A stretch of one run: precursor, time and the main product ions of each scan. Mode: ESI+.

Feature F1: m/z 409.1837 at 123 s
 Peak m/z Intensity
===================
  195.100        87
  213.059        93
  245.961        75
  246.977        84
  258.011        69
  264.099        75
  271.103        81
  277.096        72
  287.088       125
  293.032        50
  312.194        93
  321.133        59
  334.918        65
  342.046        69
  344.181        62
  350.067        75
  357.259        62
  365.142       112
  383.080       100
  398.484        65
  409.187      1000

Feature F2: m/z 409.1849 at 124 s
 Peak m/z Intensity
===================
  101.055        84
  112.077        78
  130.077        60
  131.073        69
  163.026        87
  183.066        63
  191.054        54
  194.129        69
  199.014        69
  207.054        60
  217.076        51
  217.947        96
  221.086        66
  227.126        63
  251.086        69
  257.172        63
  261.052        96
  265.143        84
  276.151        78
  283.085        69
  291.118        63
  292.092        72
  317.233        87
  319.076        69
  324.938        69
  335.107        81
  335.149        54
  339.071        63
  342.055        81
  359.051        72
  365.152       221
  366.141        54
  373.157        57
  378.192        81
  382.044        66
  409.182      1000

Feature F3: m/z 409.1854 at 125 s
 Peak m/z Intensity
===================
   97.060        81
  139.041        56
  145.099        78
  177.111       103
  195.100        69
  209.080       122
  211.137        88
  231.097        60
  239.102        53
  253.088       110
  255.058        97
  297.189       110
  305.248        53
  313.210        94
  335.963       100
  336.015        72
  339.112        60
  346.987        88
  348.205        63
  365.161       116
  377.016       103
  407.130        60
  407.178        53
  409.183      1000

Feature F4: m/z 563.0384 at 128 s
 Peak m/z Intensity
===================
  130.957        36
  167.071        60
  170.062        48
  199.066        38
  209.106        45
  218.069        34
  231.098        48
  232.008        38
  236.987        36
  246.073        40
  248.091        41
  267.118        43
  271.032       160
  276.128        38
  291.114        36
  293.012      1000
  293.138        69
  294.034        48
  295.013       187
  295.118        52
  297.137        72
  307.048        33
  311.025        67
  312.985        58
  321.008        33
  321.129        33
  323.146        33
  339.138        64
  355.135        40
  362.089        45
  371.036        55
  392.165        38
  408.039        45
  416.040        48
  463.459        34
  504.044        60

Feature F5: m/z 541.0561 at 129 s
 Peak m/z Intensity
===================
  137.054        59
  155.981        56
  156.009       386
  157.014        47
  158.025        56
  205.017        73
  215.125        54
  253.988        61
  267.158        56
  269.098        49
  269.135       280
  271.032      1000
  273.028       228
  275.027        52
  281.133        54
  282.131        45
  283.152       118
  300.007        47
  319.037        87
  319.265        56
  329.066        80
  338.009        78
  344.994        49
  348.091        49
  372.677        66
  376.139        78
  400.130        73
  413.112        49
  422.082        61
  453.036        61
  467.953        49
  490.221        75
  495.079        64
  521.084        61
  521.916        49
  538.253        49

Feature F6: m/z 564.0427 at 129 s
 Peak m/z Intensity
===================
  139.035        40
  151.032        40
  156.010        79
  161.061        51
  216.031        42
  268.933        58
  269.183        52
  271.037       236
  277.112        45
  291.047        38
  293.013      1000
  294.013       143
  295.009       177
  296.017        40
  296.153        45
  297.129       128
  307.111        65
  309.130        47
  310.117        42
  311.013        47
  321.130        38
  324.102        38
  335.060        61
  336.031        47
  337.106        38
  344.979        63
  368.053        42
  387.170        58
  425.997        47
  444.537        51
  449.021        38
  468.065        40
  503.738        51
  526.865        49
  529.126        40
  533.909        43

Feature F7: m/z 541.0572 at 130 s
 Peak m/z Intensity
===================
  137.059        34
  152.988        33
  156.011       410
  158.006        37
  187.110        29
  191.143        25
  209.977        26
  211.009        25
  253.136        25
  255.114        23
  269.091        24
  269.137       104
  270.122        32
  271.033      1000
  271.112        26
  271.159        25
  272.036       127
  273.027        94
  281.089        24
  283.146        72
  293.017        70
  293.081        50
  295.014        24
  299.157        23
  314.994        30
  347.153        35
  349.092        25
  403.227        27
  404.741        23
  412.042        26
  420.110        30
  425.242        25
  451.177        23
  483.185        27
  509.106        23
  519.260        25

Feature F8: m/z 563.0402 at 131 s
 Peak m/z Intensity
===================
   75.044        36
   80.058        37
  184.069        32
  217.082        35
  233.051        34
  251.162        34
  255.816        39
  271.026        56
  283.132        47
  293.013      1000
  293.129        41
  294.020       132
  295.012        75
  295.073        36
  295.120        48
  295.152        41
  305.122        43
  307.120        41
  311.024       137
  337.121        57
  341.214        41
  350.014        44
  365.002        36
  371.333        47
  382.709        37
  393.151        54
  396.006        43
  426.082        34
  462.777        45
  467.778        37
  483.077        34
  490.169        34
  492.844        47
  500.958        35
  520.556        35
  535.139        36

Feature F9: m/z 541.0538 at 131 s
 Peak m/z Intensity
===================
  108.038        26
  156.011       422
  157.015        98
  158.007        42
  170.056        34
  185.013        25
  193.065        25
  193.135        46
  195.056        34
  267.119        68
  268.160        26
  269.139        39
  271.031      1000
  272.031       185
  273.008        43
  273.035        97
  277.144        30
  281.144        41
  283.150        57
  293.015        23
  296.062        38
  298.008        38
  313.091        25
  315.073        27
  319.130        27
  321.133        24
  329.136        32
  378.211        42
  387.021        24
  405.122        34
  405.697        33
  406.664        27
  428.013        33
  461.207        27
  538.212        30
  539.104        26

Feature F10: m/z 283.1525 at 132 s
 Peak m/z Intensity
===================
   86.063        29
   99.045        49
  107.085        27
  109.063        44
  111.081        59
  117.964        37
  133.094        68
  135.042        31
  142.083        34
  163.035        41
  163.114        41
  165.024        32
  169.020        53
  191.104        41
  206.033        32
  210.023        53
  211.055        51
  216.085        41
  223.075        39
  225.086        51
  229.036        54
  235.086        34
  237.910        41
  249.150        34
  252.102        44
  258.991        29
  265.139       214
  267.122        46
  275.020        59
  276.065        36
  281.139       122
  283.151      1000

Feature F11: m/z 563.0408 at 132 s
 Peak m/z Intensity
===================
   95.076       100
  116.029       131
  153.090        97
  159.102        90
  171.033        93
  227.101        76
  263.157       110
  269.153       121
  271.035       334
  275.097        90
  291.122       135
  291.152        86
  293.015      1000
  293.136        93
  293.206        76
  294.011       272
  294.819       117
  295.007       114
  295.043       141
  295.115       107
  296.008        86
  297.093       100
  297.125        90
  305.080        76
  311.022        86
  334.039       110
  346.981        83
  363.024       207
  365.150       107
  368.228        93
  381.172       121
  393.226       114
  422.784       103
  431.047        90
  460.190       138
  553.003       145

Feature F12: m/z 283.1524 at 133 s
 Peak m/z Intensity
===================
   85.066        38
  103.038        36
  105.069        28
  128.060        68
  139.110        28
  142.088        36
  147.046        27
  147.080        25
  153.083        23
  161.092        34
  163.073        31
  181.060        29
  187.111        25
  197.089        38
  209.114        34
  223.133        65
  245.026        31
  247.127        32
  265.144       161
  266.143        28
  281.134        22
  283.152      1000

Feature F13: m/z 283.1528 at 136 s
 Peak m/z Intensity
===================
  109.028        40
  125.051        38
  143.071        30
  147.107        25
  151.079        52
  155.027        38
  183.042        66
  197.128        35
  217.090        40
  231.047        62
  244.940        28
  258.890        33
  261.047        46
  262.038        33
  265.145       204
  266.151        38
  267.110        41
  268.090        47
  281.049        30
  281.138       103
  281.200        46
  283.154      1000

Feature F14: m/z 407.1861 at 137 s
 Peak m/z Intensity
===================
  124.037        53
  137.061       104
  137.108        78
  141.066        53
  167.065       111
  168.074        63
  169.097        53
  170.987        53
  177.093        58
  189.045        63
  198.090        73
  213.987        46
  221.078        56
  229.059        48
  231.011        53
  233.167        66
  237.128        46
  245.077        46
  249.050        51
  249.117       134
  250.077        63
  261.116        46
  276.137        48
  291.319        78
  295.104        81
  310.114        86
  316.137        63
  321.049        91
  323.100        51
  333.045        48
  343.036        46
  350.186        51
  367.164        48
  389.125        46
  405.213        58
  407.191      1000

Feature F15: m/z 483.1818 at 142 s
 Peak m/z Intensity
===================
  137.047        56
  149.065        66
  151.040        75
  154.081        50
  177.000        56
  181.051        66
  183.071        85
  195.036        81
  219.038        69
  224.217        53
  225.108        60
  228.045        75
  231.986        81
  244.102        78
  248.966        97
  255.089        50
  268.107        69
  273.082        75
  275.008        85
  277.115        50
  279.153        72
  293.980        85
  299.042        60
  302.208        69
  309.068        50
  314.059        50
  318.085        69
  329.072        56
  344.125        60
  351.149        94
  354.127        56
  415.168        75
  433.134        56
  437.304        56
  481.083        60
  483.183      1000

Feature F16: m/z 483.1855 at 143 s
 Peak m/z Intensity
===================
  115.041        47
  115.102        41
  137.057       143
  198.042        45
  199.069        35
  202.096        39
  210.066        31
  225.109        57
  232.055        47
  239.126        69
  248.011        39
  250.077        57
  263.120        41
  265.084        31
  271.140        34
  278.114        31
  285.059        42
  289.091        32
  310.123        34
  315.122        99
  320.980        31
  325.157        35
  337.093        35
  350.076        44
  375.251        41
  379.158        47
  390.132        42
  395.087        48
  395.146        47
  409.123        35
  442.124        35
  451.177        79
  453.163        31
  480.674        36
  481.177        35
  483.183      1000

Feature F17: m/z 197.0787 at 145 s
 Peak m/z Intensity
===================
  111.074        80
  119.058        59
  125.962        83
  140.044        43
  140.949        80
  142.004        72
  146.992        67
  164.041        56
  166.065        91
  168.002        59
  176.015        72
  178.102        59
  182.008        67
  183.062        45
  184.996        88
  186.076        64
  191.019       112
  192.969        69
  197.081      1000

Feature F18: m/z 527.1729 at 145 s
 Peak m/z Intensity
===================
  123.043        64
  150.996        55
  153.057        77
  181.093        50
  231.067        86
  237.076        61
  242.970        50
  249.060        52
  251.061        80
  253.076        61
  254.140        58
  267.061        91
  276.914        58
  279.128        61
  283.163        55
  285.058        55
  296.151        50
  301.136        50
  307.993        64
  312.082        75
  317.086       251
  318.088        52
  333.070        72
  363.135        75
  373.160        88
  387.222        52
  414.499        72
  441.116        55
  455.048        61
  467.203        64
  491.134        61
  511.049        83
  519.193        64
  524.191        69
  525.260       133
  527.179      1000

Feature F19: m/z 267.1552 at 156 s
 Peak m/z Intensity
===================
  109.065        63
  117.071        41
  120.082        63
  123.053        30
  123.077        66
  125.059        39
  127.071        58
  142.075        39
  145.105        27
  146.993        54
  155.024        49
  159.080        52
  160.124        59
  171.043        34
  175.072        44
  187.069        42
  189.087        39
  221.104        42
  224.085        39
  230.131        32
  233.125        30
  249.113       137
  250.113        32
  251.127        27
  265.140        37
  267.158      1000

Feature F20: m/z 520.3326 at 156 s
 Peak m/z Intensity
===================
   89.056       257
  131.003       109
  131.084       173
  133.082       302
  151.036       109
  174.087       124
  177.114       262
  189.088       129
  193.987       163
  197.082       149
  202.090       134
  217.001       153
  219.034       119
  219.102      1000
  231.013       119
  231.034       129
  233.051       119
  237.117       119
  250.916       129
  265.136       109
  265.165       188
  291.118       158
  296.084       114
  296.161       119
  307.158       153
  323.141       322
  331.959       149
  337.098       124
  353.152       134
  355.106       134
  362.115       109
  372.066       124
  503.313       520
  504.312       356
  505.319       144
  520.337       797

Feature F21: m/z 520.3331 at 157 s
 Peak m/z Intensity
===================
   89.057       640
  123.035       129
  133.084       634
  143.078       118
  148.047       204
  159.076       140
  175.080       140
  177.113       462
  189.093       301
  203.093       167
  207.065       113
  209.001       140
  212.068       161
  219.097       398
  221.162       178
  227.090       145
  227.128       118
  254.941       134
  269.068       140
  274.950       129
  282.137       124
  292.010       124
  306.190       167
  308.154       129
  326.032       145
  335.079       140
  347.132       118
  390.027       183
  395.078       183
  430.126       161
  452.223       178
  479.099       118
  503.311      1000
  504.320       194
  505.312       382
  518.232       140

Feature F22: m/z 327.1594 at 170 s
 Peak m/z Intensity
===================
  121.059        64
  131.048        79
  133.064       295
  135.081        99
  137.058      1000
  138.063        76
  151.038        70
  151.075        49
  157.018        64
  157.051        47
  162.064        77
  163.075       460
  164.080        50
  171.031        44
  175.050        57
  176.075        50
  189.091       104
  193.020        50
  194.069        60
  225.069        49
  233.046        64
  238.062        54
  247.174        64
  263.092        70
  273.087        54
  274.147        50
  291.098        84
  291.191        57
  293.055        45
  295.128       299
  295.189        70
  308.163        72
  321.075        47
  325.164       208
  325.202       126
  327.161       765

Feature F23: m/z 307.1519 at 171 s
 Peak m/z Intensity
===================
   96.083        56
   97.067        53
  102.055        62
  107.052        38
  145.045        42
  157.037        58
  175.090        53
  181.050       122
  182.054        58
  183.079        58
  195.100        51
  205.074        85
  217.106        53
  224.128        40
  225.163        38
  227.076        47
  237.053        62
  237.101        45
  265.097        38
  277.070        49
  280.014        47
  284.114        53
  287.130        38
  292.175        42
  294.106        65
  299.146        73
  305.139       316
  307.153      1000

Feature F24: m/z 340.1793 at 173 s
 Peak m/z Intensity
===================
   88.042        87
   97.026        62
  118.028        84
  123.045        65
  125.063        68
  137.061        56
  145.103        74
  163.039        87
  164.031        50
  167.106        74
  191.065        96
  191.108        68
  199.085        81
  205.034        77
  212.035        81
  220.088        74
  234.114        87
  234.967        81
  240.955        77
  267.121        71
  277.101        53
  305.169        71
  309.024        50
  322.208        74
  327.043        90
  340.176      1000

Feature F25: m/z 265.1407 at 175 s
 Peak m/z Intensity
===================
   96.052        39
  108.037        26
  108.079        34
  119.084        31
  127.070        30
  130.040        38
  131.051        29
  135.118        31
  139.109        50
  145.064       205
  149.089        31
  156.053        30
  160.053        27
  162.090        26
  173.061       278
  174.084        30
  187.080        27
  190.063       231
  191.064        37
  198.085        27
  203.073       125
  205.084       131
  206.091        46
  209.115        73
  213.082        41
  213.129        60
  217.089       173
  218.088        61
  223.163        30
  231.134        51
  234.283        27
  236.101        38
  239.847        58
  247.102        37
  257.069        35
  265.144      1000

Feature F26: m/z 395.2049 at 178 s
 Peak m/z Intensity
===================
   97.059        53
  123.084        49
  133.029        72
  153.121        42
  161.050        47
  161.096        63
  162.091        49
  163.150        70
  167.069       356
  168.076        42
  171.031        58
  171.078        51
  171.112        47
  191.107        49
  204.042        53
  208.103        51
  211.097       107
  227.058       126
  229.076        51
  249.155        51
  254.111        53
  255.138        95
  259.061        49
  262.944        42
  281.094        56
  302.079        67
  307.157        40
  310.073        53
  318.113        77
  334.108        58
  339.182        44
  370.183       142
  377.124        44
  391.151        42
  393.201       105
  395.207      1000

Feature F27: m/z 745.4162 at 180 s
 Peak m/z Intensity
===================
  108.040        69
  119.088        51
  199.027        44
  207.037        42
  215.069        42
  225.090        48
  257.113        55
  282.095        59
  283.060        67
  291.128        46
  324.933        46
  326.163        48
  327.134        49
  337.198        44
  349.142        42
  361.085        42
  383.190        46
  388.017        59
  395.093        67
  403.059        71
  412.178        51
  413.067        63
  422.065        48
  430.162        63
  446.120        48
  450.188        44
  486.237        75
  488.164        48
  489.172        46
  509.035        48
  532.789        53
  539.671        55
  554.651        55
  651.102        44
  742.198        48
  745.424      1000

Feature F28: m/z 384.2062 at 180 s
 Peak m/z Intensity
===================
   99.987        66
  104.106        86
  123.042        71
  135.077        71
  151.082        97
  152.046        83
  153.013        63
  161.014        74
  177.109       109
  178.125        71
  183.148        71
  189.054        66
  191.147        54
  200.978        66
  201.048        77
  201.088        54
  203.957        69
  205.130        60
  213.010        57
  225.793        66
  250.159        86
  253.065        54
  254.057        94
  266.169        60
  268.092        63
  283.148        74
  298.128        86
  302.136        57
  305.068        89
  321.081        86
  344.664        60
  367.186        60
  377.053        57
  381.707       163
  382.199       111
  384.202      1000

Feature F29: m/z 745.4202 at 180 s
 Peak m/z Intensity
===================
  123.041        46
  139.011        54
  155.066        44
  209.009        67
  232.067        62
  241.011        56
  287.045        54
  317.166        69
  320.130        50
  337.176        48
  354.054        44
  373.120        44
  384.172        44
  397.121        50
  405.089        44
  405.128        44
  407.206        50
  409.226        52
  413.152        48
  429.155        77
  433.942        48
  459.164        44
  460.178        46
  461.181        44
  477.987        44
  483.234        46
  488.192        56
  502.222        44
  564.705        44
  613.368        48
  654.706        58
  660.233        69
  668.250        46
  676.082        64
  682.212        46
  745.423      1000

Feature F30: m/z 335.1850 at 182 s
 Peak m/z Intensity
===================
  110.102        58
  147.076        63
  155.002        67
  171.112        43
  174.097        48
  174.985        67
  177.112        63
  203.077        51
  207.059        60
  219.139        53
  223.092        63
  227.196        48
  233.113        96
  245.088        63
  247.081        60
  249.148        60
  251.119        55
  257.070        51
  263.133        63
  275.093        46
  277.055        58
  280.138        80
  291.175        82
  299.090        43
  299.201        41
  301.018        39
  314.074        65
  315.058        65
  329.086        82
  333.130        63
  333.178       120
  335.181      1000
